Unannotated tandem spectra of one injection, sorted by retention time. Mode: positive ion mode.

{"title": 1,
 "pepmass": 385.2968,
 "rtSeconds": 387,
 "peaks": {"102.0928": 7, "109.0651": 7, "109.0968": 9, "120.9702": 7, "122.0958": 7, "126.0172": 6, "153.0555": 9, "172.0827": 6, "186.7803": 7, "195.8395": 6, "200.1016": 7, "209.1923": 6, "215.0710": 8, "223.9167": 6, "238.7634": 9, "272.1111": 8, "281.7356": 6, "317.2029": 6, "331.2832": 7, "341.2026": 6, "354.0079": 6, "385.2939": 100}}

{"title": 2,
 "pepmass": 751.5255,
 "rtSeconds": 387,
 "peaks": {"130.9715": 7, "184.9000": 5, "198.9265": 6, "259.0919": 6, "303.0748": 5, "309.2029": 5, "358.9155": 5, "391.3154": 5, "396.3593": 5, "416.7848": 4, "460.2550": 7, "467.3402": 9, "467.7534": 5, "470.7541": 5, "482.7876": 6, "683.2182": 5, "685.4310": 6, "709.3860": 5, "710.3917": 6, "733.5667": 5, "749.3608": 6, "751.5215": 100}}

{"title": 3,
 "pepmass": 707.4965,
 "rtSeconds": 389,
 "peaks": {"133.0890": 4, "199.1032": 4, "252.9075": 3, "291.2077": 3, "349.1821": 3, "360.3910": 3, "383.1373": 3, "434.0663": 4, "439.1999": 7, "495.2407": 4, "495.2771": 5, "525.2763": 4, "525.3078": 4, "553.3580": 4, "613.9125": 3, "660.6006": 4, "663.4633": 5, "698.6137": 4, "703.9493": 5, "705.1777": 4, "705.6385": 3, "707.4886": 100}}

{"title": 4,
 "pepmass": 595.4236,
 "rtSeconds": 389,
 "peaks": {"222.9109": 24, "230.9277": 28, "250.1739": 25, "290.2236": 22, "301.1303": 24, "309.2031": 100, "310.2086": 33, "311.2502": 39, "327.0688": 20, "329.2609": 25, "330.8881": 25, "340.2287": 24, "350.2764": 24, "351.1784": 22, "359.8962": 22, "436.2876": 20, "476.7883": 27, "534.1446": 21, "546.3481": 20, "547.3674": 26, "555.4152": 22, "592.3090": 21}}

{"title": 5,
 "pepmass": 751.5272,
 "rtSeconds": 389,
 "peaks": {"65.0252": 30, "102.0887": 25, "158.9593": 30, "159.1124": 31, "175.9578": 44, "181.1169": 27, "221.1759": 25, "268.1005": 37, "290.8920": 26, "326.8313": 36, "339.8800": 28, "380.8306": 26, "442.1523": 30, "460.2673": 26, "460.3655": 27, "488.3086": 29, "606.9347": 28, "695.4031": 26, "709.3918": 28, "711.3812": 48, "749.1022": 28, "751.5269": 100}}

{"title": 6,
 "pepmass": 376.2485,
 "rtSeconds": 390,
 "peaks": {"97.1014": 16, "109.1007": 32, "110.1029": 15, "119.0860": 14, "120.0893": 14, "125.0625": 16, "136.1146": 37, "144.0754": 18, "155.1068": 24, "163.0121": 13, "182.1116": 24, "183.1231": 13, "192.0886": 16, "202.1136": 19, "204.0992": 15, "208.0649": 16, "230.9758": 15, "245.1246": 15, "264.1132": 20, "294.2141": 16, "316.2216": 29, "376.2488": 100}}

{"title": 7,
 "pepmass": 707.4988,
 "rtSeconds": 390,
 "peaks": {"176.0843": 12, "193.0581": 12, "204.9901": 12, "290.2097": 13, "290.9188": 12, "311.2960": 16, "317.8441": 13, "340.0851": 12, "355.0452": 13, "376.2405": 25, "415.1926": 12, "419.2743": 13, "423.2982": 12, "442.8216": 15, "443.2279": 15, "486.7391": 13, "514.1231": 12, "523.8215": 14, "648.8004": 12, "658.7698": 12, "663.4486": 12, "707.4885": 100}}

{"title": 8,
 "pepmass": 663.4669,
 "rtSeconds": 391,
 "peaks": {"119.0861": 6, "252.0499": 6, "307.1096": 7, "327.0766": 27, "328.0855": 12, "383.1417": 56, "384.1417": 12, "385.1494": 7, "439.1996": 48, "439.3194": 6, "440.2095": 15, "441.2044": 6, "481.2621": 7, "482.2669": 6, "495.2630": 77, "496.2664": 24, "524.3827": 6, "551.3276": 39, "552.3336": 10, "553.3441": 7, "607.3933": 9, "663.4651": 100}}

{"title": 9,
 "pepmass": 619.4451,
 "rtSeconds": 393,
 "peaks": {"131.0647": 2, "144.0708": 2, "156.8783": 2, "163.0453": 2, "177.0498": 2, "194.0939": 3, "287.0922": 2, "306.1938": 2, "318.0040": 2, "332.2506": 2, "336.1438": 2, "360.3228": 3, "390.1109": 2, "438.2310": 3, "446.0906": 2, "481.9738": 2, "494.0781": 2, "498.1699": 3, "568.4175": 2, "604.0156": 2, "608.2345": 2, "619.4388": 100}}

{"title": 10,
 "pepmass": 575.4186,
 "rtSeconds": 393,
 "peaks": {"90.9743": 80, "128.9609": 76, "202.0798": 73, "206.1260": 75, "233.0781": 100, "284.9917": 90, "293.1707": 78, "297.2297": 80, "307.1977": 75, "309.2033": 73, "310.2261": 81, "339.2050": 85, "392.2366": 93, "405.9858": 73, "407.1978": 75, "420.8533": 80, "494.8969": 100, "495.4017": 81, "508.5114": 86, "541.3629": 76, "549.4226": 75, "556.3535": 80}}

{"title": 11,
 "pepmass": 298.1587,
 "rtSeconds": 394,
 "peaks": {"107.0482": 40, "117.0682": 51, "119.0882": 39, "123.0696": 57, "130.9508": 40, "131.0829": 36, "151.0527": 38, "156.8883": 41, "170.0753": 47, "189.0500": 36, "205.0815": 75, "207.0643": 43, "212.1414": 50, "213.0846": 40, "221.2114": 51, "239.0676": 48, "242.0902": 100, "254.1116": 44, "264.0875": 50, "268.1166": 41, "269.1018": 38, "298.1572": 88}}

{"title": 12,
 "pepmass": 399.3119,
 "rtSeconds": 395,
 "peaks": {"145.0231": 67, "148.1049": 100, "155.1381": 64, "160.0905": 65, "184.8943": 64, "190.0035": 76, "202.9635": 58, "237.0837": 56, "243.2059": 100, "246.0824": 78, "250.0352": 58, "255.0579": 65, "258.8930": 67, "268.0873": 67, "285.1093": 85, "294.2178": 69, "306.1311": 64, "311.2929": 73, "340.1698": 65, "347.0170": 60, "361.2263": 65, "397.2507": 65}}

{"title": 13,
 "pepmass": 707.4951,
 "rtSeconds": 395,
 "peaks": {"107.9686": 61, "155.9772": 59, "179.1241": 65, "252.8662": 55, "267.9277": 58, "307.9307": 72, "311.1593": 65, "318.6645": 59, "333.1619": 55, "352.2084": 56, "403.8671": 59, "470.1922": 55, "481.4932": 68, "495.2644": 97, "519.7347": 55, "551.3301": 86, "607.3955": 100, "608.4175": 59, "636.6306": 55, "664.6170": 66, "671.4279": 61, "687.4323": 69}}

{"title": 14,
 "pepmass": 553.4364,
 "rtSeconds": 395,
 "peaks": {"78.9384": 58, "117.0855": 67, "131.0556": 77, "155.0910": 74, "160.0728": 61, "176.0290": 70, "177.0577": 71, "213.0323": 58, "218.1523": 58, "223.1516": 58, "251.1033": 64, "252.8568": 57, "300.9851": 62, "307.1802": 54, "308.1472": 59, "310.2086": 54, "400.0802": 55, "427.1852": 55, "469.3410": 57, "551.2856": 85, "551.3544": 100, "551.6501": 65}}

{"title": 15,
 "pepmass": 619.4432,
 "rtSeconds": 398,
 "peaks": {"107.0873": 7, "128.9586": 7, "149.0753": 7, "149.1239": 5, "163.1469": 6, "179.1188": 8, "211.0933": 5, "227.1024": 5, "277.1437": 6, "301.0921": 7, "317.2307": 5, "350.8836": 6, "356.1601": 5, "359.1487": 5, "377.2354": 5, "416.2113": 5, "460.9034": 5, "565.4507": 7, "595.1456": 6, "612.6502": 5, "616.0146": 5, "619.4378": 100}}

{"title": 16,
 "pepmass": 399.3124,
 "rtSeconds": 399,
 "peaks": {"115.9685": 68, "121.0972": 86, "135.0828": 79, "141.0176": 73, "157.0956": 68, "160.1210": 71, "174.0885": 88, "197.0418": 91, "213.0531": 73, "217.1103": 88, "218.1409": 80, "220.9040": 91, "230.1544": 86, "231.8636": 73, "237.0566": 82, "243.7250": 82, "276.0785": 100, "302.2127": 80, "315.9352": 79, "338.1435": 84, "370.1751": 88, "390.7370": 75}}

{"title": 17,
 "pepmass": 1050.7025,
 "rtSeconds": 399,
 "peaks": {"276.1204": 5, "328.2303": 4, "388.0035": 5, "388.2434": 100, "389.2476": 23, "390.2484": 7, "685.4368": 22, "686.4399": 8}}

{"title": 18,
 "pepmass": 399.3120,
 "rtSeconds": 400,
 "peaks": {"95.0124": 7, "101.9541": 9, "167.0779": 13, "198.1356": 10, "201.1164": 10, "217.1043": 8, "241.1125": 14, "247.0327": 12, "262.0476": 8, "267.2052": 9, "283.2569": 9, "284.1526": 10, "297.6900": 13, "309.0322": 9, "338.3738": 8, "340.6880": 10, "344.6929": 11, "351.2532": 8, "357.1942": 9, "396.4542": 10, "397.7631": 11, "399.3066": 100}}

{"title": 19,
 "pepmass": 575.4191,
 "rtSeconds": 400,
 "peaks": {"76.0928": 17, "99.0430": 18, "125.1317": 18, "150.0906": 19, "216.1376": 14, "258.8932": 15, "283.2676": 16, "293.1729": 14, "295.8522": 15, "299.2339": 14, "302.1952": 14, "307.1875": 19, "307.8332": 14, "314.8393": 17, "347.2621": 17, "408.9834": 15, "450.0851": 15, "461.2245": 14, "472.3314": 14, "501.3874": 16, "573.3400": 15, "575.4149": 100}}

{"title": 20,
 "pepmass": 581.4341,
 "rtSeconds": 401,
 "peaks": {"121.1629": 6, "159.1125": 5, "173.0972": 6, "186.9462": 9, "190.0829": 13, "216.0674": 6, "220.9245": 6, "242.0746": 6, "246.0702": 5, "255.2363": 6, "269.2131": 6, "301.1323": 8, "302.2089": 100, "303.2126": 35, "304.2035": 13, "305.2511": 6, "316.0730": 6, "325.3148": 6, "327.1914": 8, "361.2456": 6, "385.1973": 5, "401.8940": 6}}

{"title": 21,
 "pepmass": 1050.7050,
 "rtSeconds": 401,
 "peaks": {"194.1156": 39, "221.1734": 29, "264.1736": 23, "284.1661": 33, "330.0851": 28, "355.2672": 25, "387.2704": 46, "388.2436": 100, "389.2579": 53, "389.3904": 43, "390.2778": 31, "392.1385": 26, "392.3256": 23, "397.9893": 23, "398.2078": 24, "403.2718": 27, "532.3295": 26, "538.4222": 28, "623.6165": 23, "685.4305": 61, "894.5467": 25, "1011.9720": 25}}

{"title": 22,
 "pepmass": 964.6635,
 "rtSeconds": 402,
 "peaks": {"169.1887": 8, "299.2173": 9, "300.1513": 8, "302.2071": 9, "303.1998": 7, "304.8821": 7, "305.1741": 9, "305.2888": 10, "373.9134": 8, "445.1409": 8, "452.8459": 7, "509.8000": 8, "526.4031": 9, "536.8200": 7, "551.3134": 9, "648.4153": 13, "659.8431": 10, "685.4266": 100, "685.5392": 7, "686.4277": 51, "687.4344": 11, "688.4443": 11}}

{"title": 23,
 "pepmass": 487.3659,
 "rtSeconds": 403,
 "peaks": {"121.0882": 57, "123.1049": 58, "142.9787": 71, "146.1037": 78, "160.9553": 55, "163.9105": 55, "175.1770": 86, "182.9885": 71, "201.9044": 69, "231.1030": 100, "268.9254": 62, "278.2548": 74, "291.9246": 82, "317.9258": 69, "398.7476": 63, "403.0434": 60, "432.9015": 57, "460.3011": 60, "461.0401": 80, "469.3163": 58, "471.3321": 57, "473.1919": 57}}

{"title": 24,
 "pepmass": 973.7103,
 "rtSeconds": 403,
 "peaks": {"197.0805": 15, "292.9320": 16, "296.3039": 23, "307.2394": 17, "309.1997": 32, "311.1248": 14, "311.2563": 100, "312.2575": 25, "314.2493": 19, "315.2168": 17, "395.9901": 14, "420.1919": 15, "424.8353": 14, "529.3252": 16, "607.4050": 16, "659.2708": 15, "685.4391": 80, "686.4319": 31, "687.4355": 20, "713.7609": 15, "772.6422": 17, "780.6182": 14}}

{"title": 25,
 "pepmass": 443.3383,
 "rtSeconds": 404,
 "peaks": {"136.1115": 8, "149.0194": 8, "157.0802": 8, "170.9147": 9, "170.9772": 8, "183.0370": 8, "191.1492": 8, "192.1550": 8, "202.0005": 11, "209.0077": 8, "218.8553": 10, "224.9599": 7, "267.8820": 8, "271.1200": 13, "319.1265": 8, "340.2211": 9, "353.6741": 16, "394.1980": 8, "403.2033": 11, "424.2817": 8, "441.1105": 9, "443.3349": 100}}

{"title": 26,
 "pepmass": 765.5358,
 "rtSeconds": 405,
 "peaks": {"129.9891": 70, "133.0866": 81, "250.8888": 96, "269.8695": 75, "276.1969": 74, "330.1606": 75, "399.7935": 64, "412.7186": 81, "438.7727": 79, "512.6623": 83, "529.3160": 100, "533.1189": 77, "552.3281": 75, "557.0624": 77, "615.4022": 66, "684.1276": 89, "685.4265": 83, "686.4411": 85, "691.9272": 62, "725.4159": 79, "732.7678": 87, "742.8828": 79}}

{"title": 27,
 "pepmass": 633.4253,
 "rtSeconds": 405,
 "peaks": {"117.0876": 24, "196.0704": 37, "247.8809": 31, "252.0440": 49, "257.2175": 25, "267.0845": 32, "267.1593": 32, "283.8638": 27, "305.1255": 29, "319.2190": 21, "329.8456": 30, "385.1968": 32, "397.2110": 25, "400.2792": 40, "416.2397": 37, "421.8377": 24, "477.2748": 23, "564.5377": 23, "569.3383": 27, "570.3883": 22, "631.4503": 31, "633.4175": 100}}

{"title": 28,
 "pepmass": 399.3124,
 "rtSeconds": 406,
 "peaks": {"61.8926": 11, "166.0864": 11, "175.0167": 10, "177.9994": 9, "190.0532": 10, "192.1829": 9, "218.1555": 9, "230.1090": 9, "241.1806": 8, "253.1579": 9, "259.0343": 8, "265.1369": 9, "287.0353": 12, "316.0979": 9, "317.0150": 9, "321.1034": 9, "322.2457": 11, "324.6511": 10, "334.8429": 13, "352.6910": 9, "380.2369": 11, "399.3078": 100}}

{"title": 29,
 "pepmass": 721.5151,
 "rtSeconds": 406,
 "peaks": {"139.8853": 9, "213.0762": 9, "305.0808": 7, "330.8667": 8, "354.3338": 8, "369.8035": 7, "371.1789": 9, "383.1313": 9, "436.9409": 7, "439.1940": 9, "441.1990": 9, "444.3862": 7, "495.2604": 7, "523.0121": 7, "551.3287": 8, "607.4061": 10, "608.4007": 12, "667.7465": 11, "685.4333": 68, "703.0245": 10, "719.6766": 11, "721.5052": 100}}

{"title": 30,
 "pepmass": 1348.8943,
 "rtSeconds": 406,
 "peaks": {"685.4321": 100, "686.4380": 60, "687.4418": 16, "688.4428": 4}}

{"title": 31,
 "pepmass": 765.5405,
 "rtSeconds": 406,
 "peaks": {"140.1467": 37, "159.0498": 48, "231.0974": 43, "304.9765": 47, "310.1950": 58, "324.2030": 36, "369.3482": 44, "373.0794": 55, "415.7777": 37, "430.1570": 55, "433.8138": 42, "558.1397": 35, "563.2767": 33, "570.3275": 37, "619.2159": 39, "664.2947": 34, "685.4326": 100, "686.4395": 81, "703.4449": 35, "737.9611": 44, "738.9942": 52, "755.8675": 56}}

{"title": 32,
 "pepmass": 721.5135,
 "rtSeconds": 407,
 "peaks": {"246.1672": 6, "249.1553": 7, "259.1786": 11, "265.2537": 6, "329.0989": 6, "383.1436": 7, "432.1740": 6, "439.2157": 6, "451.0191": 6, "495.2893": 13, "495.8413": 8, "496.2851": 7, "506.2081": 6, "607.3959": 8, "638.0739": 6, "641.0486": 6, "664.4695": 7, "670.6455": 6, "685.4402": 52, "685.7387": 7, "686.4551": 7, "721.5076": 100}}

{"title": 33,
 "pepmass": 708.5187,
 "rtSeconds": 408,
 "peaks": {"133.0823": 31, "179.0286": 28, "193.0393": 32, "251.0943": 30, "267.7523": 29, "270.8716": 30, "289.1773": 31, "327.0853": 27, "328.0779": 28, "355.2712": 28, "426.7625": 29, "439.2081": 68, "495.2641": 95, "496.2779": 53, "526.0574": 31, "551.3322": 100, "565.4213": 30, "579.9840": 32, "585.2734": 29, "607.3979": 47, "608.3947": 60, "663.4330": 41}}

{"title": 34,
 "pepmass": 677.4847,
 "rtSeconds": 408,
 "peaks": {"279.0761": 3, "329.7383": 3, "335.8818": 4, "349.0785": 4, "368.1063": 3, "374.2970": 3, "377.6993": 3, "383.1375": 11, "397.2357": 3, "439.2039": 17, "450.0982": 3, "495.2651": 20, "496.2652": 5, "547.2332": 3, "551.2726": 3, "551.3261": 15, "552.3317": 4, "607.3903": 9, "614.3900": 3, "663.4594": 4, "672.4404": 3, "677.4807": 100}}

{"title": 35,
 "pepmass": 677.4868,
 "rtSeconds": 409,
 "peaks": {"164.8651": 6, "175.0114": 6, "192.8207": 7, "272.9323": 7, "307.1097": 6, "327.0805": 12, "347.2102": 6, "365.1715": 6, "383.1339": 17, "439.2014": 33, "440.2027": 11, "495.2628": 35, "496.2681": 9, "503.2609": 7, "546.8463": 7, "551.3317": 29, "552.3295": 9, "607.3962": 14, "608.3937": 7, "663.4606": 14, "674.2784": 6, "677.4782": 100}}

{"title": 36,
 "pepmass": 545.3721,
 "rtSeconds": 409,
 "peaks": {"119.0883": 72, "148.1196": 77, "191.1810": 100, "207.1161": 62, "211.0849": 77, "216.0937": 57, "243.9424": 73, "264.8646": 75, "289.1668": 53, "319.1945": 77, "322.8282": 63, "331.3084": 57, "334.2784": 57, "344.2164": 53, "352.9637": 58, "368.9695": 83, "377.7763": 78, "405.8980": 83, "414.0586": 72, "488.9776": 57, "520.3389": 57, "543.2730": 68}}

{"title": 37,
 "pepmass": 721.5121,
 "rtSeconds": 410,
 "peaks": {"156.8884": 14, "200.8709": 16, "241.2361": 12, "242.8680": 14, "306.1419": 12, "394.8390": 19, "426.4784": 17, "439.2242": 12, "464.4917": 15, "468.5283": 12, "491.9882": 13, "495.2708": 24, "495.3127": 12, "524.8160": 13, "552.3227": 12, "605.3915": 14, "607.3882": 27, "608.3999": 15, "685.4402": 100, "685.5609": 13, "685.6964": 12, "721.5227": 30}}

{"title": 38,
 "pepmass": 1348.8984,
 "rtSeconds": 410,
 "peaks": {"685.4349": 100, "686.4399": 47, "687.4409": 13, "688.4483": 5}}

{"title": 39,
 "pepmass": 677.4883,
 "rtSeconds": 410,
 "peaks": {"147.1136": 25, "222.8935": 23, "301.2932": 21, "307.1007": 22, "315.0237": 23, "353.2297": 21, "363.1692": 23, "378.2180": 25, "383.1436": 55, "402.1859": 20, "409.2617": 21, "414.1685": 23, "439.2014": 78, "440.1998": 39, "442.2082": 21, "449.7733": 20, "495.2630": 100, "496.2709": 33, "551.3228": 98, "607.3867": 39, "608.3949": 30, "677.4789": 89}}

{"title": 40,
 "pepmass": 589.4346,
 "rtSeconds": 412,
 "peaks": {"141.9671": 4, "191.2022": 3, "249.1807": 3, "250.1147": 3, "251.0442": 3, "252.0132": 3, "277.9040": 3, "288.1996": 3, "301.1519": 3, "332.1900": 3, "334.2100": 3, "349.1942": 3, "364.9631": 4, "375.1897": 3, "393.1963": 7, "393.2224": 4, "429.2830": 4, "495.2615": 3, "532.6200": 3, "549.3964": 4, "587.4187": 4, "589.4292": 100}}

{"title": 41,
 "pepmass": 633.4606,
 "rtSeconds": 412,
 "peaks": {"191.1004": 11, "201.1676": 9, "283.1309": 10, "301.1898": 8, "306.2575": 10, "313.1400": 9, "315.8932": 14, "319.1525": 12, "325.0822": 9, "349.2537": 11, "394.1046": 8, "428.2898": 13, "432.3649": 7, "437.2039": 10, "438.2407": 7, "490.3264": 10, "515.2314": 9, "518.1767": 10, "535.3657": 8, "627.5405": 7, "631.4756": 8, "633.4596": 100}}

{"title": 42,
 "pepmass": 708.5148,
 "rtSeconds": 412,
 "peaks": {"115.0723": 34, "150.0153": 24, "197.0728": 24, "251.0410": 28, "276.9923": 24, "305.0674": 27, "327.0824": 28, "383.1359": 55, "384.1452": 22, "439.2045": 42, "440.2187": 27, "495.2697": 100, "496.2711": 27, "547.8859": 27, "551.3337": 31, "552.3278": 56, "607.3911": 67, "608.3932": 58, "608.4435": 23, "639.7499": 28, "664.4589": 45, "705.4892": 26}}

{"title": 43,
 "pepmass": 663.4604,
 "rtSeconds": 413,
 "peaks": {"147.1172": 5, "251.0476": 12, "307.1057": 8, "308.1118": 8, "327.0771": 47, "328.0793": 9, "329.0865": 5, "363.1734": 5, "383.1391": 76, "384.1437": 25, "385.1461": 9, "439.2021": 100, "440.2066": 40, "441.2137": 8, "495.2659": 97, "496.2686": 33, "497.2732": 9, "551.3264": 43, "552.3320": 25, "553.3379": 6, "607.3895": 13, "608.3898": 4}}

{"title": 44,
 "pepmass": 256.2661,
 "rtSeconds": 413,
 "peaks": {"92.0560": 26, "97.1017": 22, "102.0888": 23, "128.0542": 22, "135.1129": 22, "141.0672": 22, "144.1356": 24, "145.0642": 17, "147.0800": 31, "157.0831": 20, "171.1077": 20, "172.1089": 25, "172.1742": 19, "185.9300": 21, "186.1933": 21, "194.0998": 31, "195.1115": 29, "196.1684": 17, "198.1344": 32, "199.1288": 22, "224.1432": 24, "256.2654": 100}}

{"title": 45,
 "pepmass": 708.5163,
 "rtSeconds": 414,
 "peaks": {"81.0497": 20, "139.0721": 19, "190.1219": 19, "299.2032": 20, "304.9141": 24, "383.1405": 44, "384.1306": 24, "421.2625": 23, "439.2005": 100, "440.1956": 19, "440.2220": 31, "495.2665": 62, "496.2649": 44, "547.6011": 20, "551.3218": 42, "572.1402": 20, "607.3933": 62, "608.3802": 26, "609.3881": 36, "619.3203": 20, "663.4681": 19, "691.4210": 19}}

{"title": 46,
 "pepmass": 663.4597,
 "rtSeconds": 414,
 "peaks": {"147.1183": 6, "251.0443": 10, "307.1069": 9, "327.0789": 43, "328.0825": 5, "363.1704": 6, "383.1404": 85, "384.1431": 26, "439.2037": 100, "440.2072": 31, "441.2110": 7, "495.2657": 92, "496.2673": 34, "497.2711": 8, "551.3260": 39, "552.3309": 12, "607.3905": 12, "608.3936": 9}}

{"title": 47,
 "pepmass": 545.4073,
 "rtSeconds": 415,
 "peaks": {"107.0854": 6, "115.0827": 7, "129.9847": 7, "142.1471": 4, "194.1052": 6, "237.0717": 5, "256.2101": 6, "271.1629": 5, "324.8159": 5, "343.1684": 5, "350.1983": 6, "361.1586": 4, "362.1957": 5, "368.3427": 6, "400.7855": 6, "422.4680": 5, "423.3480": 5, "502.8590": 7, "512.5953": 5, "523.5309": 5, "543.1477": 5, "545.4006": 100}}

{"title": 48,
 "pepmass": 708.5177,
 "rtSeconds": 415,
 "peaks": {"167.8532": 21, "215.1526": 22, "217.0984": 20, "301.2582": 21, "327.0825": 23, "383.1369": 35, "384.1442": 21, "387.2155": 21, "396.4343": 21, "429.2078": 23, "439.2029": 32, "466.7549": 23, "495.2717": 100, "496.2678": 37, "551.3284": 64, "552.3458": 23, "607.3878": 57, "651.5521": 21, "663.4404": 28, "670.0574": 23, "706.4532": 21, "706.9929": 25}}

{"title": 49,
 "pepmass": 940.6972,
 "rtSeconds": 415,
 "peaks": {"201.1192": 15, "240.1399": 13, "271.1596": 14, "276.1708": 13, "278.1025": 16, "278.1523": 15, "279.9943": 15, "280.1854": 14, "298.1950": 14, "401.8980": 15, "502.8010": 13, "507.2469": 12, "557.3497": 14, "564.0703": 14, "604.5445": 12, "683.4415": 14, "685.4312": 100, "686.4410": 56, "687.4485": 29, "690.0464": 15, "738.4474": 12, "898.4618": 12}}

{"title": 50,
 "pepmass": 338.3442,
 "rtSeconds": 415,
 "peaks": {"91.0409": 7, "95.0784": 7, "97.0329": 7, "105.1377": 7, "110.1115": 9, "111.0815": 7, "112.0350": 8, "118.1562": 8, "137.0932": 8, "148.0760": 9, "150.0910": 20, "151.1017": 9, "152.1105": 13, "154.1186": 7, "165.0952": 7, "180.0605": 7, "195.0871": 13, "218.9852": 8, "224.1280": 100, "225.1250": 43, "288.8961": 8, "336.2505": 30}}

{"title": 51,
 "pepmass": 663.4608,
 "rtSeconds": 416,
 "peaks": {"147.1140": 5, "251.0468": 13, "307.1122": 4, "327.0763": 30, "328.0815": 8, "363.1734": 10, "383.1417": 56, "384.1440": 16, "385.1410": 4, "439.2037": 100, "440.2050": 21, "441.2115": 5, "495.2654": 86, "496.2665": 28, "497.2658": 4, "551.3277": 26, "552.3317": 11, "607.3939": 20, "608.3931": 5}}

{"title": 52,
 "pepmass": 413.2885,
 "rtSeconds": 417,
 "peaks": {"107.0503": 18, "109.1029": 20, "148.1292": 22, "168.8318": 20, "169.9949": 22, "175.1271": 32, "190.0256": 26, "201.1586": 20, "217.0955": 21, "217.1980": 20, "233.1531": 23, "235.0899": 32, "240.8466": 22, "293.0533": 21, "295.1942": 25, "305.0372": 45, "313.2061": 20, "321.6847": 20, "322.2204": 19, "331.2218": 23, "363.4314": 23, "413.2912": 100}}

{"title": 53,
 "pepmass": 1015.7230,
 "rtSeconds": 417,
 "peaks": {"285.2977": 7, "349.1559": 7, "349.2280": 8, "352.2646": 8, "355.2294": 7, "355.2759": 9, "378.2017": 12, "401.2317": 9, "500.2468": 9, "537.1802": 7, "600.0163": 10, "638.6059": 9, "664.3351": 8, "681.3250": 9, "685.2426": 8, "685.4342": 100, "686.4323": 28, "687.3334": 7, "687.4338": 12, "701.4046": 8, "727.3690": 7, "764.4876": 8}}

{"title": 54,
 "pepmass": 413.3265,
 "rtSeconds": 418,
 "peaks": {"107.0834": 57, "148.1294": 56, "150.0858": 94, "174.1384": 59, "183.0724": 84, "186.0901": 76, "191.0561": 100, "217.1953": 57, "219.1002": 72, "236.1381": 66, "241.8487": 62, "254.1850": 56, "271.8846": 56, "282.2035": 63, "290.3121": 50, "305.0443": 71, "336.2648": 62, "343.0949": 62, "344.0910": 66, "344.6525": 54, "373.1563": 56, "403.8238": 50}}

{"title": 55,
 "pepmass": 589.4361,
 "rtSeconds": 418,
 "peaks": {"130.1596": 6, "163.1116": 7, "175.1326": 8, "184.8838": 6, "261.2236": 8, "262.1476": 5, "291.2013": 5, "333.2641": 7, "368.1635": 6, "404.8043": 5, "410.6638": 5, "414.2573": 6, "420.3886": 5, "421.0459": 5, "421.2133": 5, "448.1156": 6, "462.3496": 5, "488.2740": 6, "491.6663": 6, "516.2747": 5, "520.3256": 6, "589.4315": 100}}

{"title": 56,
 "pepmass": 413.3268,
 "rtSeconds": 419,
 "peaks": {"102.0606": 13, "105.0745": 11, "106.0294": 10, "107.0854": 10, "121.1015": 11, "127.9910": 11, "129.9870": 11, "133.0983": 11, "138.9710": 11, "147.1287": 13, "161.0945": 12, "188.1073": 12, "218.1084": 12, "232.8980": 13, "251.0225": 11, "269.0227": 13, "287.0456": 12, "305.0352": 12, "351.1600": 14, "370.0867": 12, "376.2923": 10, "413.3220": 100}}

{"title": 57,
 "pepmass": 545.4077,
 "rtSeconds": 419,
 "peaks": {"107.0834": 86, "119.0851": 51, "139.0696": 55, "246.1857": 59, "258.9253": 75, "287.0756": 65, "302.1710": 54, "309.1861": 59, "320.8394": 54, "334.9920": 78, "345.7542": 68, "365.0878": 61, "373.3792": 67, "420.1558": 57, "466.3165": 54, "471.0260": 55, "497.2246": 72, "511.3299": 68, "524.4786": 87, "525.6826": 65, "542.8092": 58, "543.3732": 100}}

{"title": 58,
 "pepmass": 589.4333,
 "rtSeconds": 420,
 "peaks": {"130.1527": 13, "153.1072": 20, "169.1087": 13, "184.8972": 17, "220.0734": 17, "227.2077": 13, "250.1740": 14, "263.1086": 13, "285.0861": 14, "307.2608": 15, "309.2071": 14, "333.1404": 21, "333.2567": 16, "377.3161": 17, "387.1490": 13, "445.2549": 16, "456.4709": 15, "467.4088": 15, "507.8792": 17, "523.9591": 14, "529.3625": 20, "589.4341": 100}}

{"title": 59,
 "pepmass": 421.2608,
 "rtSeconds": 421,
 "peaks": {"100.0756": 54, "125.0470": 44, "151.0697": 74, "153.0525": 100, "154.0533": 56, "211.0990": 47, "222.0469": 57, "222.9940": 42, "236.0551": 51, "262.0424": 67, "282.1160": 44, "296.1942": 46, "298.2908": 44, "309.1303": 72, "317.3228": 50, "322.1880": 43, "325.1486": 61, "352.6679": 50, "352.6941": 84, "353.1727": 82, "378.0157": 53, "403.1891": 43}}

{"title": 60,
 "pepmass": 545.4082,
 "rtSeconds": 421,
 "peaks": {"109.9735": 43, "119.0840": 83, "132.9558": 67, "143.0143": 43, "145.0231": 61, "162.9080": 52, "169.0981": 54, "177.9672": 54, "263.1309": 43, "306.1728": 63, "322.0701": 48, "333.9360": 46, "408.0455": 46, "415.0549": 54, "480.4716": 61, "489.3335": 42, "513.3790": 56, "514.4167": 51, "529.0139": 45, "533.1235": 46, "542.3077": 100, "543.3882": 82}}

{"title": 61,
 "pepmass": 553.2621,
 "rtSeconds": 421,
 "peaks": {"99.0469": 29, "119.0838": 23, "121.0992": 25, "173.0629": 29, "205.1954": 26, "248.1191": 24, "264.1683": 24, "269.1572": 29, "309.2417": 37, "313.1812": 26, "388.2301": 27, "389.2245": 31, "414.7832": 33, "419.1831": 24, "420.1674": 39, "453.3798": 25, "493.2730": 26, "495.2480": 25, "507.2956": 24, "517.3325": 29, "550.7213": 31, "553.2556": 100}}

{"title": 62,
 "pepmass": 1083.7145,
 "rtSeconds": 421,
 "peaks": {"153.0557": 5, "309.1284": 5, "421.2544": 100, "422.2587": 25, "423.2609": 7, "425.2842": 17, "685.4326": 12, "686.4365": 5}}

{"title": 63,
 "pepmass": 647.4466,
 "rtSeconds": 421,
 "peaks": {"211.0585": 10, "213.2502": 8, "226.9464": 8, "230.0784": 9, "245.1185": 10, "254.1908": 10, "261.8958": 11, "308.2065": 9, "337.1699": 10, "339.1902": 10, "385.9198": 8, "405.7290": 10, "423.2000": 9, "442.1770": 8, "490.3554": 13, "535.3299": 8, "540.2749": 9, "545.9988": 10, "547.1434": 13, "612.9113": 8, "645.8636": 13, "647.4383": 100}}

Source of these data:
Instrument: maXis
Study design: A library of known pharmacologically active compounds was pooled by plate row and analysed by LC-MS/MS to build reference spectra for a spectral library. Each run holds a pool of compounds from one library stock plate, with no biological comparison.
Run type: standard
Extract: methanol
Dose: 10 µM
Title: NIH Pharmacologically Active Library
Accession: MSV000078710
